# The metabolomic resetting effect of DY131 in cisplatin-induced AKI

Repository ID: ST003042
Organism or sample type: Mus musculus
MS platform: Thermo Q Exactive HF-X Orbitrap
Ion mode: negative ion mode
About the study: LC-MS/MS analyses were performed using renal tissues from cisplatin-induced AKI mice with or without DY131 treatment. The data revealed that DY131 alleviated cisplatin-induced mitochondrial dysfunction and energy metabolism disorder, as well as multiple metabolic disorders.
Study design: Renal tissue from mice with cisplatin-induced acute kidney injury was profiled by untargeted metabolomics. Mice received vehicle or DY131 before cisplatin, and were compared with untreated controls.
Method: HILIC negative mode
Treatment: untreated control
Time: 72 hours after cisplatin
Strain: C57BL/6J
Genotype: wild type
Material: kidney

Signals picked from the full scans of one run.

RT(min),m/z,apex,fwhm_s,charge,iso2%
7.35,222.977,1.7e5,6,-,-
7.35,321.130,7.4e4,9,-,-
7.35,129.055,7.2e4,31,-,-
7.35,264.933,7.0e4,5,-,-
7.35,388.095,6.9e4,6,-,-
7.35,168.005,6.8e4,9,-,-
7.35,447.066,5.4e4,6,-,-
7.35,342.911,5.4e4,6,-,-
7.35,244.959,4.7e4,5,-,-
7.35,108.044,1.6e4,7,-,-
7.35,270.939,1.6e4,12,-,-
7.35,207.050,1.2e4,13,-,-
7.37,210.910,7.4e4,9,-,-
7.37,242.936,6.4e4,9,-,-
7.37,202.035,5.9e4,4,-,-
7.37,219.062,4.1e4,4,-,-
7.37,257.125,4.0e4,9,-,-
7.37,239.077,3.7e4,11,-,-
7.37,315.060,2.8e4,4,-,-
7.37,189.961,1.8e4,6,-,-
7.39,185.056,1.7e5,4,-,-
7.39,279.566,8.5e4,4,-,-
7.39,242.078,4.8e4,5,-,-
7.39,212.998,2.0e4,7,-,-
7.39,309.970,1.7e4,6,-,-
7.39,229.082,1.4e4,6,-,-
7.40,573.075,1.1e5,4,-,-
7.40,260.088,9.8e4,8,-,-
7.40,266.939,6.9e4,9,-,-
7.40,260.956,6.4e4,6,-,-
7.40,135.029,6.2e4,23,-,-
7.40,180.062,5.1e4,8,-,-
7.40,209.030,2.3e4,9,-,-
7.42,191.019,7.0e4,27,-,-
7.42,194.905,6.0e4,9,-,-
7.42,178.026,4.4e4,9,-,-
7.42,173.081,2.5e4,15,-,-
7.42,296.054,2.4e4,8,-,-
7.43,403.556,2.6e5,4,2,-
7.43,498.043,1.0e5,7,1,-
7.43,808.120,6.4e4,4,-,-
7.43,82.953,5.6e4,25,-,-
7.43,367.093,5.1e4,4,-,-
7.43,528.052,4.5e4,9,-,-
7.43,122.975,4.4e4,29,-,-
7.43,162.055,2.1e4,31,-,-
7.43,330.996,1.9e4,14,-,-
7.45,516.052,1.2e5,7,-,-
7.45,497.023,4.7e4,5,-,-
7.45,546.063,4.4e4,9,-,-
7.45,174.991,4.2e4,8,-,-
7.45,312.855,3.3e4,9,-,-
7.45,335.005,3.2e4,5,-,-
7.45,353.015,2.3e4,7,-,-
7.45,316.116,1.8e4,11,-,-
7.45,196.001,1.8e4,9,-,-
7.45,253.217,1.8e4,11,-,-
7.45,172.097,1.2e4,8,-,-
7.45,160.910,1.2e4,6,-,-
7.47,241.022,2.0e5,5,-,-
7.47,290.099,5.4e4,5,-,-
7.47,242.006,2.6e4,5,-,-
7.47,465.032,1.9e4,4,-,-
7.48,188.019,8.2e4,4,-,-
7.48,171.102,7.3e4,4,-,-
7.48,343.091,4.6e4,4,-,-
7.48,483.043,4.0e4,8,-,-
7.48,231.017,2.7e4,4,-,-
7.50,557.079,9.9e4,4,-,-
7.50,306.857,2.2e4,8,-,-
7.50,314.857,1.9e4,6,-,-
7.50,238.869,1.7e4,5,-,-
7.51,501.053,1.3e5,4,-,-
7.51,288.949,6.1e4,9,-,-
7.51,178.050,5.7e4,17,-,-
7.51,310.855,3.1e4,8,-,-
7.53,184.001,1.2e5,6,-,-
7.53,405.072,1.0e5,4,-,-
7.54,251.958,2.5e5,4,-,-
7.54,444.022,1.8e5,6,-,-
7.54,261.001,1.6e5,16,-,-
7.54,248.983,9.6e4,16,-,-
7.54,205.037,9.3e4,50,-,-
7.54,85.003,6.6e4,36,-,-
7.54,341.003,6.0e4,8,-,-
7.54,366.964,4.2e4,7,-,-
7.54,158.081,3.1e4,28,-,-
7.56,287.017,1.6e5,6,-,-
7.56,168.990,1.2e5,7,-,-
7.56,195.926,1.1e5,4,-,-
7.56,384.984,5.8e4,4,-,-
7.56,212.962,5.3e4,9,-,-
7.56,349.967,4.8e4,4,-,-
7.57,266.958,1.9e5,5,-,-
7.57,496.072,1.0e5,5,-,-
7.57,79.956,8.7e4,6,-,-
7.57,157.122,8.1e4,25,-,-
7.57,336.036,6.8e4,4,-,-
7.57,114.055,5.4e4,21,-,-
7.57,411.029,5.0e4,6,-,-
7.59,328.940,1.0e5,5,-,-
7.59,290.955,7.5e4,7,-,-
7.59,339.096,3.9e4,5,-,-
7.59,159.065,3.1e4,7,-,-
7.59,185.081,2.7e4,14,-,-
7.59,92.024,2.4e4,17,-,-
7.60,430.038,1.1e5,3,-,-
7.60,760.069,8.5e4,3,-,-
7.60,359.051,4.8e4,5,-,-
7.60,135.044,4.7e4,9,-,-
7.62,254.958,1.1e5,7,-,-
7.62,370.960,7.7e4,7,-,-
7.62,296.914,4.8e4,4,-,-
7.64,278.967,2.3e5,7,-,-
7.64,338.934,6.5e4,8,-,-
7.64,308.978,4.0e4,10,-,-
7.64,382.550,2.6e4,11,-,-
7.64,334.939,2.2e4,5,-,-
7.65,333.058,2.2e5,4,-,-
7.65,85.028,1.6e5,7,-,-
7.65,238.904,6.6e4,7,-,-
7.65,419.541,6.3e4,8,-,-
7.65,218.945,3.4e4,5,-,-
7.65,246.985,3.3e4,11,-,-
7.65,125.034,3.0e4,60,-,-
7.65,250.972,2.2e4,8,-,-
7.67,326.978,2.6e5,5,-,-
7.67,401.025,1.1e5,5,-,-
7.67,211.001,1.1e5,5,-,-
7.67,368.999,6.5e4,4,-,-
7.67,214.011,5.3e4,6,-,-
7.68,618.084,6.1e4,3,-,-
7.68,383.013,5.1e4,7,-,-
7.68,177.039,2.5e4,10,-,-
7.68,305.969,2.3e4,11,-,-
7.70,226.012,1.9e5,12,-,-
7.70,194.021,1.5e5,13,-,-
7.70,317.109,1.3e5,5,-,-
7.70,495.042,5.9e4,4,-,-
7.70,242.006,5.7e4,9,-,-
7.70,463.016,5.0e4,5,-,-
7.70,266.087,3.8e4,9,-,-
7.70,196.001,3.7e4,8,-,-
7.70,553.047,3.1e4,5,-,-
7.70,250.012,2.7e4,8,-,-
7.70,287.953,2.1e4,9,-,-
7.70,164.034,1.7e4,11,-,-
7.72,273.001,1.0e5,7,-,-
7.72,274.056,6.6e4,4,-,-
7.72,310.854,3.9e4,14,-,-
7.72,308.855,2.3e4,13,-,-
7.73,487.099,1.4e5,4,-,-
7.73,446.071,1.3e5,4,-,-
7.73,547.119,1.2e5,3,-,-
7.73,464.080,5.4e4,4,-,-
7.73,520.119,4.3e4,4,-,-
7.73,91.029,2.2e4,12,-,-
7.75,361.066,1.9e5,7,-,-
7.75,484.026,1.5e5,4,-,-
7.75,325.183,3.1e4,18,-,-
7.75,297.152,2.9e4,25,-,-
7.75,311.855,2.5e4,10,-,-
7.75,309.856,2.3e4,14,-,-
7.75,439.017,1.8e4,5,-,-
7.76,398.015,9.3e4,7,-,-
7.76,226.995,9.2e4,14,-,-
7.76,288.949,8.8e4,13,-,-
7.76,154.061,7.9e4,38,-,-
7.76,243.038,6.5e4,5,-,-
7.76,312.855,4.8e4,14,-,-
7.76,621.084,4.8e4,5,-,-
7.76,396.037,4.1e4,5,-,-
7.76,160.910,1.9e4,8,-,-
7.76,294.935,1.8e4,7,-,-
7.76,418.041,1.4e4,8,-,-
7.78,156.000,3.3e4,19,-,-
7.78,168.042,2.7e4,6,-,-
7.78,270.002,2.4e4,8,-,-
7.78,253.217,2.3e4,8,-,-
7.78,86.023,1.7e4,9,-,-
7.79,244.022,1.2e5,11,-,-
7.79,695.085,7.8e4,3,-,-
7.79,378.080,5.8e4,4,-,-
7.79,369.022,4.9e4,5,-,-
7.79,519.053,2.7e4,4,-,-
7.79,258.038,2.6e4,6,-,-
7.79,282.251,2.6e4,5,-,-
7.79,250.144,2.5e4,17,-,-
7.79,181.985,2.4e4,5,-,-
7.79,180.066,2.0e4,6,-,-
7.79,295.227,1.6e4,11,-,-
7.79,183.102,1.2e4,7,-,-
7.81,503.160,5.4e4,4,-,-
7.81,184.984,4.5e4,6,-,-
7.81,455.047,4.2e4,6,-,-
7.81,145.049,3.1e4,37,-,-
7.81,102.018,3.1e4,8,-,-
7.81,380.999,1.9e4,4,-,-
7.82,243.027,1.1e5,6,-,-
7.82,378.994,9.8e4,4,-,-
7.82,268.013,9.7e4,4,-,-
7.82,195.050,6.0e4,15,-,-
7.82,306.856,2.7e4,15,-,-
7.82,209.030,2.4e4,15,-,-
7.82,177.003,2.4e4,8,-,-
7.82,218.006,1.9e4,8,-,-
7.82,186.112,9.4e3,8,-,-
7.84,338.038,6.6e4,6,-,-
7.84,114.018,5.3e4,15,-,-
7.84,476.092,3.3e4,9,-,-
7.84,497.022,3.3e4,6,-,-
7.86,311.001,1.4e5,4,-,-
7.86,199.001,1.2e5,9,-,-
7.86,275.125,7.2e4,4,-,-
7.86,384.033,3.2e4,4,-,-
7.86,152.958,3.0e4,4,-,-
7.86,324.084,1.8e4,4,-,-
7.87,274.033,3.9e4,6,-,-
7.87,296.968,3.5e4,6,-,-
7.89,168.990,1.7e5,7,-,-
7.89,266.958,1.6e5,7,-,-
7.89,131.034,1.1e5,108,-,-
7.89,95.951,5.5e4,27,-,-
7.92,98.955,2.3e5,11,-,-
7.92,196.894,2.3e5,10,-,-
7.92,661.074,1.1e5,4,-,-
7.92,512.823,9.0e4,6,-,-
7.92,271.999,7.2e4,7,-,-
7.92,268.982,6.9e4,7,-,-
7.92,257.006,3.8e4,31,-,-
7.92,210.016,2.3e4,8,-,-
7.92,316.868,2.1e4,7,-,-
7.94,414.846,2.2e5,7,-,-
7.94,292.922,1.9e5,9,-,-
7.94,406.050,7.4e4,5,-,-
7.94,158.924,5.6e4,13,-,-
7.94,278.949,4.3e4,8,-,-
7.94,412.882,4.2e4,8,-,-
7.94,102.055,4.0e4,18,-,-
7.94,390.900,3.1e4,6,-,-
7.95,146.045,2.3e5,5,-,-
7.95,236.956,8.0e4,4,-,-
7.95,159.065,3.6e4,22,-,-
7.97,259.022,2.0e5,10,-,-
7.97,294.962,1.0e5,5,-,-
7.97,334.880,8.1e4,10,-,-
7.97,314.905,7.6e4,9,-,-
7.97,276.004,5.3e4,9,-,-
7.97,122.975,3.2e4,26,-,-
7.98,196.037,1.6e5,15,-,-
7.98,234.941,1.1e5,5,-,-
7.98,254.913,8.5e4,9,-,-
7.98,223.986,7.0e4,5,-,-
7.98,91.029,2.6e4,47,-,-
7.98,168.102,2.0e4,13,-,-
8.00,114.055,5.4e4,23,-,-
8.01,132.029,1.4e5,5,-,-
8.03,264.942,2.6e5,4,-,-
8.03,116.070,1.1e5,182,-,-
8.05,322.957,2.2e5,4,-,-
8.05,153.006,1.1e5,5,-,-
8.05,360.035,6.9e4,6,-,-
8.05,217.119,6.5e4,6,-,-
8.05,157.122,6.3e4,11,-,-
8.05,269.212,2.2e4,14,-,-
8.06,275.088,1.6e5,4,-,-
8.06,281.030,9.8e4,5,-,-
8.06,114.018,5.6e4,6,-,-
8.06,219.977,4.2e4,4,-,-
8.06,80.962,3.7e4,16,-,-
8.06,217.988,3.3e4,7,-,-
8.06,233.154,2.9e4,33,-,-
8.08,254.900,2.2e5,6,-,-
8.08,370.924,7.9e4,4,-,-
8.08,244.969,7.0e4,6,-,-
8.08,224.980,4.7e4,7,-,-
8.08,361.066,3.8e4,5,-,-
8.08,467.151,2.1e4,5,-,-
8.09,112.998,8.8e4,171,-,-
8.09,289.033,6.6e4,7,-,-
8.09,214.941,5.7e4,9,-,-
8.09,85.003,5.7e4,16,-,-
8.11,288.120,2.2e5,5,-,-
8.11,232.952,1.3e5,12,-,-
8.11,271.022,4.4e4,5,-,-
8.11,337.055,4.1e4,5,-,-
8.11,102.018,3.5e4,135,-,-
8.11,318.094,3.4e4,4,-,-
8.11,308.978,3.3e4,6,-,-
8.11,442.016,2.7e4,6,-,-
8.11,164.071,2.4e4,5,-,-
8.12,233.957,1.3e5,7,-,-
8.12,303.130,9.5e4,4,-,-
8.12,312.918,7.5e4,11,-,-
8.14,79.956,2.1e4,30,-,-
8.14,208.001,1.7e4,11,-,-
8.15,210.016,2.8e4,6,-,-
8.15,392.963,1.5e4,5,-,-
8.17,260.124,1.3e5,11,1,-
8.17,462.065,9.6e4,4,-,-
8.17,577.010,8.7e4,5,-,-
8.17,274.104,5.3e4,5,-,-
8.17,264.942,1.6e4,9,-,-
8.19,158.992,9.8e4,6,-,-
8.19,306.962,6.7e4,6,-,-
8.19,212.032,2.6e4,12,-,-
8.20,350.951,1.8e5,4,-,-
8.20,292.994,5.7e4,7,-,-
8.20,402.995,4.5e4,6,-,-
8.20,212.980,3.2e4,4,-,-
8.22,218.946,1.2e5,8,-,-
8.22,441.032,1.2e5,7,-,-
8.22,423.022,4.9e4,6,-,-
8.22,314.905,3.6e4,9,-,-
8.22,268.983,2.1e4,12,-,-
8.22,293.979,1.8e4,5,-,-
8.22,282.953,1.7e4,4,-,-
8.23,258.001,7.1e4,4,-,-
8.23,236.956,4.8e4,6,-,-
8.23,118.040,3.0e4,29,-,-
8.23,380.015,2.9e4,6,-,-
8.23,268.974,2.8e4,9,-,-
8.25,398.053,1.3e5,5,2,-
8.25,245.006,9.2e4,6,-,-
8.25,105.018,3.9e4,113,-,-
8.25,797.113,3.7e4,4,-,-
8.25,368.059,3.0e4,9,-,-
8.25,274.140,2.8e4,4,-,-
8.25,173.081,2.7e4,20,-,-
8.25,227.201,1.6e4,4,-,-
8.26,203.103,9.3e4,6,-,-
8.26,85.028,4.8e4,17,-,-
8.26,378.012,3.7e4,7,-,-
8.26,156.000,3.2e4,5,-,-
8.26,159.102,1.9e4,8,-,-
8.26,80.962,1.5e4,8,-,-
8.26,225.149,1.2e4,7,-,-
8.28,280.035,1.6e5,8,-,-
8.28,400.028,7.6e4,5,-,-
8.28,122.984,7.3e4,7,-,-
8.28,192.022,3.1e4,17,-,-
8.28,177.039,2.2e4,29,-,-
8.28,160.039,1.4e4,6,-,-
8.28,323.078,1.3e4,4,-,-
8.28,182.996,1.2e4,8,-,-
8.31,361.019,3.1e4,4,-,-
8.33,317.182,1.1e5,6,-,-
8.33,336.062,7.1e4,4,-,-
8.33,135.044,4.3e4,36,-,-
8.33,189.003,3.2e4,6,-,-
8.33,74.024,2.8e4,13,-,-
8.33,475.989,2.1e4,11,-,-
8.34,259.022,2.6e5,5,-,-
8.36,394.977,7.8e4,4,-,-
8.36,199.169,2.1e4,16,-,-
8.37,376.030,1.5e5,5,-,-
8.39,383.996,2.1e5,4,-,-
8.39,406.542,1.2e5,4,-,-
8.39,160.910,2.4e4,11,-,-
8.40,370.967,1.5e5,5,-,-
8.40,312.855,2.0e4,4,-,-
8.40,350.978,1.8e4,4,-,-
8.42,194.021,2.8e4,16,-,-
8.42,322.957,2.0e4,6,-,-
8.42,208.001,1.8e4,12,-,-
8.43,264.952,5.9e4,4,-,-
8.45,259.022,1.9e5,4,-,-
8.45,273.496,9.9e4,4,-,-
8.45,226.995,5.1e4,9,-,-
8.45,505.989,4.5e4,6,-,-
8.45,85.003,4.4e4,11,-,-
8.45,576.028,3.5e4,3,-,-
8.45,442.052,2.8e4,7,-,-
8.47,547.999,1.1e5,4,-,-
8.48,312.919,5.1e4,7,-,-
8.48,92.024,2.5e4,31,-,-
8.48,226.012,2.1e4,6,-,-
8.50,193.038,1.1e5,12,-,-
8.51,353.002,7.9e4,4,-,-
8.51,301.965,1.7e4,7,-,-
8.51,282.251,1.5e4,8,-,-
8.53,258.985,2.0e5,5,-,-
8.53,377.014,9.4e4,4,-,-
8.53,263.041,4.9e4,9,-,-
8.53,339.036,4.4e4,9,-,-
8.53,245.086,3.6e4,8,-,-
8.53,209.030,2.9e4,64,-,-
8.53,361.018,2.7e4,6,-,-
8.53,182.996,2.0e4,15,-,-
8.53,160.039,1.8e4,9,-,-
8.56,269.212,1.7e4,23,-,-
8.59,563.993,6.8e4,4,-,-
8.59,455.996,2.5e4,4,-,-
8.61,414.008,7.5e4,4,-,-
8.61,392.071,5.9e4,6,-,-
8.61,281.492,4.6e4,4,-,-
8.61,426.022,4.3e4,15,-,-
8.61,325.992,3.1e4,4,-,-
8.61,212.980,2.2e4,23,-,-
8.61,319.994,1.9e4,25,-,-
